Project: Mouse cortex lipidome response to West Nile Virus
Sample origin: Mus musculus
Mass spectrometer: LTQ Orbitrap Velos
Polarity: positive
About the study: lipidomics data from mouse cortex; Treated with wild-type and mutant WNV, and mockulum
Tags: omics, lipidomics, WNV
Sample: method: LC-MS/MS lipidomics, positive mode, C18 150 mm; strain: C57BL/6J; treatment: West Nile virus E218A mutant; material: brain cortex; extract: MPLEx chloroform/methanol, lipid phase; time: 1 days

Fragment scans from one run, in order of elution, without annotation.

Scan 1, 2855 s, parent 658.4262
297.303 4
358.349 3
411.292 2
483.476 7
594.970 9
595.614 16
612.319 10
613.421 100
614.043 2
641.631 7
650.612 3

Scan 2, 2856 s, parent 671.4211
291.257 9
311.384 41
385.313 15
401.186 12
408.407 15
451.398 11
481.462 10
519.428 10
545.477 42
573.375 70
608.642 57
612.348 100
613.514 59
625.708 23
626.626 34
653.530 86
654.531 76
662.941 27

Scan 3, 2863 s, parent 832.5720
183.975 100
185.036 28
186.047 4
207.915 4
517.176 2
520.157 2
521.641 2
647.552 17
648.224 5
649.565 2
691.471 4
734.452 11
745.540 5
773.462 4
789.497 6

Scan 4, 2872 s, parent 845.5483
506.436 27
517.285 100
548.267 54
585.858 35
589.330 25
590.223 49
622.436 38
638.544 83
660.565 89
661.448 11
679.589 31
702.991 51
742.001 23
747.623 25
758.596 89
786.438 34
815.585 36
827.662 14

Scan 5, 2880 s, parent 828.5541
184.049 8
185.234 3
365.229 3
643.722 4
645.619 15
687.582 14
703.274 3
705.729 6
730.700 5
741.609 21
742.442 3
768.511 13
769.504 100
770.228 3
771.662 5
772.291 3
785.512 79
810.615 24

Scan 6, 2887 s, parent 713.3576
95.085 3
155.010 4
252.268 11
253.271 13
254.275 4
264.268 89
265.271 100
266.275 38
282.279 9
283.282 10
284.285 3

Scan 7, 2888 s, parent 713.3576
264.207 39
265.244 50
266.215 19
520.591 5
530.514 25
531.597 47
532.539 100
533.546 23
534.504 14
535.582 3
548.573 8
549.591 16
550.554 39
551.552 9
571.533 3
572.472 40
657.410 4
696.434 5

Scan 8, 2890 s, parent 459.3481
170.088 8
206.004 18
256.213 3
376.268 51
377.172 4
403.196 2
441.352 4
442.363 100
443.391 9

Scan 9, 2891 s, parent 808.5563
184.041 37
185.044 8
411.191 8
417.332 8
448.400 10
482.305 31
526.340 7
601.650 10
623.621 100
624.334 11
626.733 9
667.678 60
710.788 19
730.485 9
747.612 10
749.823 7
765.607 7
790.526 30

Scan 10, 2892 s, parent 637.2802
95.085 3
99.026 30
147.116 21
189.163 4
197.003 5
255.023 3
257.039 3
260.974 9
311.086 3
313.102 3
340.005 3
369.163 5
371.046 62
393.064 9
449.130 69
525.179 4
581.240 4
637.286 100

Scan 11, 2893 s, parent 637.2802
311.139 2
313.093 3
369.200 4
370.909 49
449.189 15
450.204 16
525.287 5
581.252 100
582.319 6

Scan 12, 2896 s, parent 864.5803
184.008 100
258.043 13
311.265 6
324.262 19
529.487 6
554.445 10
566.378 7
607.684 16
681.502 16
710.968 6
713.531 6
763.682 12
784.656 33
801.027 6
805.808 15
806.617 13
846.646 11
847.497 11

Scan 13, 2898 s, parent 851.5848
91.054 3
93.070 3
95.085 3
97.064 2
102.055 100
107.086 2
109.101 3
135.116 2
184.073 23
185.077 2
279.267 9
324.288 3
732.572 5
772.568 2

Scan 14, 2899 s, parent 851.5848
324.360 22
378.255 2
385.293 19
566.194 22
566.826 2
607.542 100
608.419 2
666.658 4
732.577 10
772.672 4
788.592 4
806.606 30
833.630 10

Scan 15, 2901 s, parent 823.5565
498.401 45
562.482 20
600.651 11
602.625 29
638.947 9
680.627 35
745.599 65
805.884 100

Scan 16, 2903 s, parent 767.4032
243.306 6
324.214 4
342.298 6
375.371 3
501.257 4
595.675 4
598.590 6
626.649 100
658.455 3
659.553 5
669.903 3
748.692 5
749.660 7

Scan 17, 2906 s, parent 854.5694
184.054 100
471.033 7
492.288 7
580.053 7
610.622 18
669.653 15
671.507 24
735.653 7
753.594 7
756.655 8
767.545 45
774.462 6
794.756 43
795.613 61
809.817 5
836.689 22
837.615 5
845.073 6

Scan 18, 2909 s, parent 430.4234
98.984 100
165.091 7
166.094 2
208.953 37
210.950 18
318.921 3
320.918 6
360.030 3

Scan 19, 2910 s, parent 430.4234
150.108 2
165.022 9
166.041 6
206.104 3
208.854 11
210.937 8
318.878 51
319.955 6
320.901 100
341.071 2
342.110 4
343.005 5
367.308 2
385.364 3
402.435 6
413.438 2

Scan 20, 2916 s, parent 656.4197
443.176 5
499.239 100
555.301 73
611.364 17

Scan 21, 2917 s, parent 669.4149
227.269 6
231.107 6
353.363 10
396.341 9
463.497 17
465.388 7
484.579 8
501.386 14
515.544 5
522.513 6
535.538 7
568.442 9
606.456 11
611.387 100
614.505 9
624.482 16
651.305 33
652.590 6

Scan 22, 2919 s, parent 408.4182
109.115 7
144.139 100
145.152 24
240.248 11
241.247 11
247.275 14
254.188 10
255.257 9
265.206 6
268.187 6
296.353 12
310.328 9
311.265 6
324.286 11
338.296 8
353.348 9
373.370 45
391.427 11

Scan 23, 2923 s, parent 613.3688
444.180 8
445.182 10
499.237 5
500.242 48
501.245 100
556.305 6
557.307 27

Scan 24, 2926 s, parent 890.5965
314.211 13
562.586 25
579.051 9
625.612 8
633.573 23
655.728 8
691.515 100
705.628 30
706.352 23
736.568 13
751.070 9
789.460 86
790.097 8
792.801 20
827.616 12
831.460 11
872.671 27
890.595 23

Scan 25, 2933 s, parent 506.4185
165.140 20
352.247 100
419.451 97
452.474 58
461.547 66
473.314 64

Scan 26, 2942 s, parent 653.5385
143.043 9
157.018 9
159.085 9
169.039 10
171.064 10
183.152 11
185.072 10
198.075 8
199.087 9
201.120 10
213.173 10
267.203 10
268.185 11
341.301 65
342.295 100
343.290 45
368.247 16
369.232 10

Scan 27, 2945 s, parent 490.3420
124.948 19
133.077 9
168.005 14
177.901 4
180.182 5
195.934 5
205.978 12
206.899 7
209.204 9
220.094 27
223.955 69
282.329 34
284.285 100
285.312 30
341.261 6
404.389 10
472.383 27
473.518 6

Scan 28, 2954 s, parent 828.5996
183.975 38
203.877 13
596.373 17
634.629 25
645.392 22
646.627 26
673.663 27
678.622 9
691.591 10
730.474 51
769.681 40
785.539 13
810.611 100

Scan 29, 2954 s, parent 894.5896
95.085 8
127.879 5
184.073 19
229.101 5
243.930 5
277.725 5
296.330 5
299.956 13
341.304 13
417.136 8
447.206 5
569.681 5
628.146 7
636.716 5
651.533 67
757.429 100

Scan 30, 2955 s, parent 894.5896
328.352 5
468.167 4
651.583 42
652.198 4
653.006 5
709.765 17
743.849 4
754.797 8
757.451 62
758.562 14
784.803 4
796.673 6
798.669 4
807.060 8
834.776 4
835.685 6
836.539 100
857.921 4

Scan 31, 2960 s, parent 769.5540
183.937 100
184.987 33
334.234 13
342.298 14
408.446 8
447.296 12
599.483 3
671.798 4
723.740 10
739.559 31
751.731 9

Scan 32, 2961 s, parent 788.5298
293.239 6
311.170 22
341.325 8
367.281 17
368.224 7
395.385 4
448.216 5
460.276 5
504.288 9
522.276 19
603.674 2
647.540 30
651.608 100
690.563 71
708.709 4
732.406 3
770.562 2
788.538 41

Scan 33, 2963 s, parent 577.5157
121.016 1
123.117 2
135.054 2
137.046 2
149.090 1
151.078 2
163.068 1
165.072 2
221.199 2
237.142 1
239.175 16
247.172 7
265.198 30
303.281 1
321.270 12
503.555 6
521.572 1
577.523 100

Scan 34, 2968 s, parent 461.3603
111.116 67
124.028 40
125.156 54
141.164 90
303.268 100
321.291 70
354.431 91
443.369 100

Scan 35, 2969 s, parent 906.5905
183.978 100
279.115 14
281.002 8
522.296 11
545.510 9
550.313 13
576.323 7
622.464 7
628.414 9
643.646 7
647.604 14
651.686 33
655.554 7
665.729 6
793.729 10
814.966 8
848.920 19
889.231 41

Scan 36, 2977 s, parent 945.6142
239.076 3
323.166 4
617.450 4
624.620 7
627.503 8
652.616 5
705.406 4
758.780 3
759.867 18
760.484 100
857.526 3
858.475 23
902.440 5
909.753 4
911.786 3
926.900 9
927.727 21
928.975 3

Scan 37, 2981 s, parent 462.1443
95.085 3
119.150 4
149.045 25
150.043 7
160.990 4
167.056 10
180.995 3
184.068 4
197.021 5
225.042 5
243.943 3
256.182 4
325.982 4
341.016 23
342.017 59
359.027 31
360.028 100
430.088 30

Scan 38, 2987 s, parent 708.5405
183.982 100
184.965 28
186.040 14

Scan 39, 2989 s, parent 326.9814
310.963 1
311.958 1
326.983 100

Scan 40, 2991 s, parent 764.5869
352.225 10
354.166 21
470.264 26
579.546 24
590.484 48
623.644 72
666.544 66
667.665 11
729.140 27
746.681 100

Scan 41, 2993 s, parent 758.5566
183.999 100
184.928 15
186.127 28
318.232 4
321.167 3
323.173 6
334.990 7
377.421 4
418.372 5
500.500 2
520.680 4
628.548 7
644.305 5
659.624 4
700.593 7

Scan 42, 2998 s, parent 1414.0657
706.674 96
707.578 100
708.546 20
720.573 13
721.593 16
722.549 4
889.617 5
890.643 7
891.640 2
1354.045 4
1355.001 2

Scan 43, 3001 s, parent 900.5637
309.267 5
392.269 5
467.410 4
480.852 4
524.390 5
527.948 5
529.170 12
572.355 11
638.228 7
640.756 5
715.544 100
747.399 8
758.780 5
802.557 16
812.602 5
813.406 19
881.832 9
882.670 20

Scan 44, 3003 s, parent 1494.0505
706.596 100
707.749 16
709.630 17
738.802 21
775.579 12
787.584 14
788.658 35
802.969 18
805.877 14
838.510 13
839.804 18
869.895 11
887.883 12
889.780 31
913.818 15
1352.893 12
1462.236 12
1476.039 55

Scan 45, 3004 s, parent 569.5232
224.255 10
248.861 7
260.273 5
284.194 4
457.388 6
471.400 17
513.300 23
551.528 100

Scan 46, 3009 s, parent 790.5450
183.964 17
291.249 4
341.420 4
392.306 6
399.359 7
450.264 10
506.269 7
524.324 10
603.692 12
604.822 15
605.598 100
649.611 58
650.625 7
653.633 13
692.611 31
758.636 4
772.646 12
773.593 5

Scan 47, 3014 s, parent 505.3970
165.113 8
193.035 6
241.111 16
253.224 10
395.313 5
447.269 5
487.484 42
505.400 100

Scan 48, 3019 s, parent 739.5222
311.349 33
341.249 66
369.275 34
370.090 35
385.291 100
386.404 30
399.401 80
411.406 41
454.476 69
472.402 43
532.572 50
559.738 34
614.467 32
692.579 40
694.651 79
695.844 90
710.722 68
711.780 51

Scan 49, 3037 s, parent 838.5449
651.560 10
652.537 14
653.525 100
740.612 7

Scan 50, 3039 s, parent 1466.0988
732.606 81
733.583 100
734.572 25
746.607 12
747.606 15
748.567 4
915.606 4
916.615 7
917.637 2
1406.038 4
1407.192 2

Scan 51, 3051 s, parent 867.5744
96.940 3
114.890 2
143.925 3
148.112 3
184.073 11
228.038 2
231.047 2
246.088 79
286.950 2
359.948 3
373.154 8
451.953 2
533.947 2
659.682 2
685.423 100
779.900 2

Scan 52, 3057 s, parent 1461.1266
729.588 63
730.652 10
731.625 6
732.588 72
743.710 4
746.553 9
835.709 2
912.687 7
913.690 6
914.905 10
915.661 100

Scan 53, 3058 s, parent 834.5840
184.000 55
185.037 13
207.991 25
341.732 15
365.238 35
368.274 13
396.129 7
496.016 13
549.416 9
551.026 16
627.687 58
649.602 100
667.879 8
736.628 71
747.601 59
754.918 15
797.563 22
816.470 9

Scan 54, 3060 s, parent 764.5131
184.006 17
247.292 3
339.347 7
580.037 4
605.553 5
623.605 100
624.831 3
634.522 3
666.559 11
746.532 88
747.628 2

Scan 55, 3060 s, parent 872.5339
102.055 2
120.966 22
124.037 8
222.013 100
443.252 2
487.220 2
651.533 8
673.515 20

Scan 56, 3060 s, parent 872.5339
221.922 73
651.559 20
673.523 80
674.416 2
771.480 100

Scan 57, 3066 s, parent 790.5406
291.263 7
309.343 3
341.378 12
604.577 3
605.696 10
649.609 100
653.677 3
692.681 8

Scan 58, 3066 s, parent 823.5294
176.992 4
195.002 100
196.006 13
197.006 11
341.304 3
342.307 4
343.310 2
629.540 8
649.514 3
650.517 4
651.522 22

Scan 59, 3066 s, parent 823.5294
195.014 5
629.592 6
649.576 11
650.571 14
651.557 100
652.400 3

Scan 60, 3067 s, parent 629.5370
135.038 3
147.908 3
157.097 9
202.893 6
220.129 8
242.188 3
259.181 3
260.080 6
268.195 5
271.040 13
290.289 4
342.365 85
343.368 100
377.205 5
395.470 21
396.463 13
435.461 9
470.374 4

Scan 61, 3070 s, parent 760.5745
184.066 100
185.047 13
186.093 7
194.954 3
376.392 3
419.000 4
461.411 3
496.378 2
504.288 4
509.654 7
552.715 4
670.852 4
673.473 3
674.632 4
680.569 3
742.571 6
745.181 3
754.420 4

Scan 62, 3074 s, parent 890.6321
299.104 2
323.192 3
582.446 4
586.298 3
623.825 4
633.718 2
691.743 7
705.614 5
707.391 100
708.410 18
747.768 10
749.548 2
831.395 37
832.355 13
833.371 6
858.425 2
872.585 13
873.737 10

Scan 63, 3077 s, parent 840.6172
218.064 4
264.253 6
341.266 10
392.259 5
404.181 7
528.510 10
539.527 10
627.611 6
653.646 19
654.830 38
655.676 86
657.399 28
743.907 6
748.624 11
781.536 100
782.427 5
812.628 5
822.711 11

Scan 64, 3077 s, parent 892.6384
341.115 6
385.127 9
434.793 4
521.253 7
564.365 25
624.144 7
627.636 8
635.539 4
651.650 11
707.637 21
709.489 23
751.645 5
794.685 11
805.436 11
833.574 20
834.646 100
874.911 11
875.737 6

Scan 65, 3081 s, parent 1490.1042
707.646 2
732.599 95
746.591 12
758.583 100
759.255 4
772.614 14
783.703 2
915.677 5
941.758 7
1431.036 5

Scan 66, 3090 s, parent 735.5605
124.999 3
184.073 100
185.076 33
186.077 23
187.081 3

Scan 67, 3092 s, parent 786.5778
125.000 8
127.004 3
184.073 100
185.077 40
186.077 42
187.081 8

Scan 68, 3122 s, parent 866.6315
184.087 64
239.126 8
244.126 11
392.276 10
397.263 10
454.091 14
535.439 14
556.450 9
598.115 7
600.296 12
681.746 18
683.750 67
712.374 10
779.747 16
806.516 14
807.421 76
808.589 100
848.828 29

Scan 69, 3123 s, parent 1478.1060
720.624 100
734.547 22
758.666 51
772.614 16
843.569 3
903.477 2
942.752 5
1418.935 6

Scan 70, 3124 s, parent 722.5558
165.996 5
183.984 100
185.122 22
186.095 12
312.228 7
332.689 3
368.250 13
386.410 8
576.448 5
597.492 19
598.350 21
624.674 17
625.878 9

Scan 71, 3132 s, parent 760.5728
184.067 100
185.029 23
186.084 12
368.266 3
504.545 4
505.287 4
582.046 5

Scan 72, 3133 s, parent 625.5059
144.980 13
157.025 12
158.999 13
169.033 12
171.021 14
173.039 13
183.039 13
185.063 12
199.062 14
211.055 13
213.102 14
239.156 19
240.148 17
313.234 82
314.253 100
315.238 50
368.350 14
625.508 79

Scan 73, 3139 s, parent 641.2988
249.221 4
267.221 67
283.210 7
339.983 22
622.769 4
624.212 100

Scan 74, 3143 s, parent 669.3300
255.196 40
257.116 29
291.178 58
298.350 46
341.402 49
342.676 30
373.299 36
413.357 26
452.295 29
492.235 45
545.440 58
571.352 35
591.327 41
605.599 80
609.262 48
634.567 31
650.597 55
651.622 100
